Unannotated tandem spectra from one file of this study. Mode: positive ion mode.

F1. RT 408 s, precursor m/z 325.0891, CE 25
strong (>30%): 149.057
medium (5-30%): 93.036 166.061 178.227 279.101 325.089
weak (<5%): 75.026 79.948 85.029 100.876 112.973 144.981 162.991 181.010 182.161 199.020 241.055 243.950 255.205 297.112 314.228

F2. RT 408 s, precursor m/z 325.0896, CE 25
strong (>30%): 149.057
medium (5-30%): 199.021 279.102 325.089
weak (<5%): 70.065 75.026 91.092 93.037 98.060 114.066 117.962 132.163 139.087 139.115 144.981 162.991 166.061 167.081 178.228 181.051 219.018 221.219 242.765 252.980 257.940 261.797 294.930 307.167

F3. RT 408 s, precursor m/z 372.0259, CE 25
strong (>30%): 237.989 328.036 372.026
medium (5-30%): 161.973 183.993 189.968 201.968 206.013 209.983 219.978 224.024 226.004 248.035 251.011 255.999 262.004 266.046 269.994 281.994 305.994 324.004
weak (<5%): 89.060 196.097 210.981 227.993 230.024 234.009 252.020

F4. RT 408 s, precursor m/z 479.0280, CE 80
strong (>30%): 56.965 116.997 135.008 165.994 181.017 184.004 199.028
medium (5-30%): 70.065 72.903 84.960 98.975 98.986 116.986 123.055 126.970 131.001 134.997 144.981 146.997 162.991 179.002 197.012 198.019 223.092 237.006 259.305 374.170 381.139

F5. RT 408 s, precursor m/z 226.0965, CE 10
strong (>30%): 131.048 182.116 200.127
medium (5-30%): 79.054 103.054 107.049 113.963 114.066 117.979 124.111 131.973 132.052 145.084 161.968 166.089 181.071 201.130
weak (<5%): 58.995 76.022 82.065 86.990 105.000 122.026 143.958 158.984 162.006 183.120 209.091

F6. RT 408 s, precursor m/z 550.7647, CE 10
strong (>30%): 550.764
medium (5-30%): 217.082 272.160 442.230 463.714 499.252 513.248 513.750 541.758
weak (<5%): 76.092 117.014 184.031 270.849 276.021 294.992 295.892 345.139 442.725 443.231 473.234 481.027 491.045 499.752 519.000

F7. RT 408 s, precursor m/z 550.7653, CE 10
strong (>30%): 513.248 550.765
medium (5-30%): 217.082 272.160 442.231 463.715 499.251 513.749 541.760
weak (<5%): 88.918 113.136 127.169 178.229 189.087 202.804 237.823 295.784 328.204 334.374 337.350 345.140 371.890 403.063 442.726 443.231 464.216 499.754 508.385

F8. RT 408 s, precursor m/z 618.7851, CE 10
strong (>30%): 618.785
weak (<5%): 70.899 104.991 140.107 184.841 217.999 256.842 360.440 370.026 441.195 498.874 588.405

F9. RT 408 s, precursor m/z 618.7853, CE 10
strong (>30%): 618.785
medium (5-30%): 155.012 170.047 287.127 311.813 314.699 342.080 467.440 480.854 489.665
weak (<5%): 83.963 104.089 288.001

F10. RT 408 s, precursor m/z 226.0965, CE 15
strong (>30%): 131.048 145.084 182.116 200.127
medium (5-30%): 76.022 79.054 103.054 107.049 113.963 114.066 117.979 124.111 132.051 161.968 166.089 181.070 201.130
weak (<5%): 82.065 85.028 105.000 116.971 122.026 131.973 143.958 158.984 183.119 203.094 209.090

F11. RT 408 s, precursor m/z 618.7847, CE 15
strong (>30%): 618.785
medium (5-30%): 186.087 286.141 375.034 447.447 559.104
weak (<5%): 65.982

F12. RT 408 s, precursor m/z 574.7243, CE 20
strong (>30%): 172.133
medium (5-30%): 204.087 323.074
weak (<5%): 80.980 81.025 126.055 138.055 144.928 154.123 163.153 168.066 186.076 194.116 199.022 200.195 248.843 271.887 382.066 426.474 455.544 456.499 538.125 550.018

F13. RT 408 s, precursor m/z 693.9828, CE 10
strong (>30%): 315.130 693.982
medium (5-30%): 244.093 287.135 316.133 399.691 589.275
weak (<5%): 57.020 71.923 82.117 172.959 178.229 187.071 198.004 216.845 235.783 255.002 270.108 270.249 287.114 287.276 297.119 324.285 332.247 339.356 400.128 400.191 531.689

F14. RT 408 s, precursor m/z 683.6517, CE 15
strong (>30%): 683.651
medium (5-30%): 90.075 332.808 504.011 524.101
weak (<5%): 73.097 99.009 152.031 285.164 516.078

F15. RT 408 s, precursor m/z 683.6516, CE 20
strong (>30%): 683.651
medium (5-30%): 65.098 130.939 147.002 172.072 178.225 182.784 194.856 402.126 408.323 423.148 458.482 510.827 517.024 602.967 603.306 666.029 678.309 678.649
weak (<5%): 76.074

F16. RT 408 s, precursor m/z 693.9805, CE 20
strong (>30%): 244.093 315.130
medium (5-30%): 159.076 178.226 187.072 242.114 245.097 287.135 316.133 399.690 400.192 428.178 589.273 589.612 589.943
weak (<5%): 88.039 270.108 322.880 341.145 422.664 433.072 484.726 486.867 490.732 512.889 556.233 583.200 588.273

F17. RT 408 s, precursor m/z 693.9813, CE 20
strong (>30%): 244.093 315.130
medium (5-30%): 159.076 187.072 242.114 245.096 287.136 316.133 399.691 484.724 589.274 589.610
weak (<5%): 85.033 104.913 223.217 252.007 270.107 366.734 384.913 400.193 417.695 430.264 465.914 517.007 545.753 545.797 556.234 581.397

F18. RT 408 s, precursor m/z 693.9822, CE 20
strong (>30%): 244.093 315.130
medium (5-30%): 159.076 178.224 187.071 228.098 245.096 287.135 316.133 399.690 400.192 589.277 589.611 589.946
weak (<5%): 124.972 129.891 170.055 171.076 186.192 239.219 242.114 270.109 278.745 344.885 555.045 613.280 623.055 633.409

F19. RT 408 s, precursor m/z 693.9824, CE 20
strong (>30%): 244.093 315.130
medium (5-30%): 159.077 187.071 228.098 242.114 245.096 287.135 316.134 399.691 400.193 589.277 589.610
weak (<5%): 70.030 84.080 88.039 110.966 116.112 137.040 270.108 289.694 315.151 322.728 360.826 476.520 515.670 519.138 522.699

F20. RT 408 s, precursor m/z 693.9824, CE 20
strong (>30%): 244.093 315.130
medium (5-30%): 111.928 178.225 187.071 228.098 242.113 270.108 287.135 316.134 399.691 440.146 534.507 589.610
weak (<5%): 139.829 200.878 219.232 220.086 225.822 270.757 360.775 456.752 465.529 519.880 542.410 550.884 570.053 570.374

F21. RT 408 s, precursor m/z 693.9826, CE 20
strong (>30%): 244.093 315.130
medium (5-30%): 159.077 187.072 242.113 245.096 287.135 316.134 399.691 589.274 589.609
weak (<5%): 129.066 199.072 228.098 254.181 270.109 287.983 297.119 321.688 334.414 389.876 400.193 428.180 435.207 553.414 577.748 589.944 612.951

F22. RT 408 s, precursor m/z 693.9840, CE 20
strong (>30%): 244.093 315.131
medium (5-30%): 86.122 159.077 187.072 199.072 228.099 242.114 245.097 270.107 287.135 308.992 316.135 399.690 400.194 589.277 589.610 589.945
weak (<5%): 122.859 164.205 171.077 174.920 208.920 265.991 315.152 490.192

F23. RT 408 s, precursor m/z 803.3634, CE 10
strong (>30%): 803.362
medium (5-30%): 178.226 260.901 697.060
weak (<5%): 54.910 125.920 137.154 164.868 170.900 180.867 315.347 316.664 329.142 472.752 476.224 548.345 593.404 594.291 722.128

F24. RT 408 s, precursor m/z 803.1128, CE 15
strong (>30%): 82.060 91.873 118.964 295.834 353.828 356.715 401.248 431.892 460.019 494.910 656.838

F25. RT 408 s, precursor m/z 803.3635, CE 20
strong (>30%): 803.362
medium (5-30%): 62.935 115.127 257.919 429.484 440.690 493.150 516.393 542.395 550.902 602.099 611.295

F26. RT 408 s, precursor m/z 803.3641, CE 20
strong (>30%): 803.362
medium (5-30%): 60.972 70.065 166.001 231.843 404.801 425.108 486.491
weak (<5%): 51.894 165.861 196.881 198.943 230.123 269.827 278.108 398.219 427.805 457.277 466.903 509.942

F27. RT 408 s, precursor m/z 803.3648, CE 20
strong (>30%): 803.362
medium (5-30%): 70.065 97.867 364.344 366.948 389.180 446.100 451.028 452.029 627.801 647.553 793.008
weak (<5%): 56.054 59.000 59.072 121.105 193.976

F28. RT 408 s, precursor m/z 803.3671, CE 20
strong (>30%): 803.363
medium (5-30%): 55.040 125.957 247.261 265.751 287.078 432.512 464.515 539.089 707.397 758.571 791.970 799.111
weak (<5%): 61.003 105.889 171.022 273.751 289.174

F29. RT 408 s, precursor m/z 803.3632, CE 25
strong (>30%): 70.065 803.363
medium (5-30%): 145.054 191.085 204.086 211.984 246.093 381.210 414.990 467.760 492.553 521.304 544.805 608.764 755.037
weak (<5%): 63.016 85.112

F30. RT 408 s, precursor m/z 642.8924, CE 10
strong (>30%): 642.891
medium (5-30%): 452.814
weak (<5%): 52.962 139.982 141.167 157.932 207.110 288.005 389.453 421.777 574.096

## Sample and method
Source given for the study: Homo sapiens
Data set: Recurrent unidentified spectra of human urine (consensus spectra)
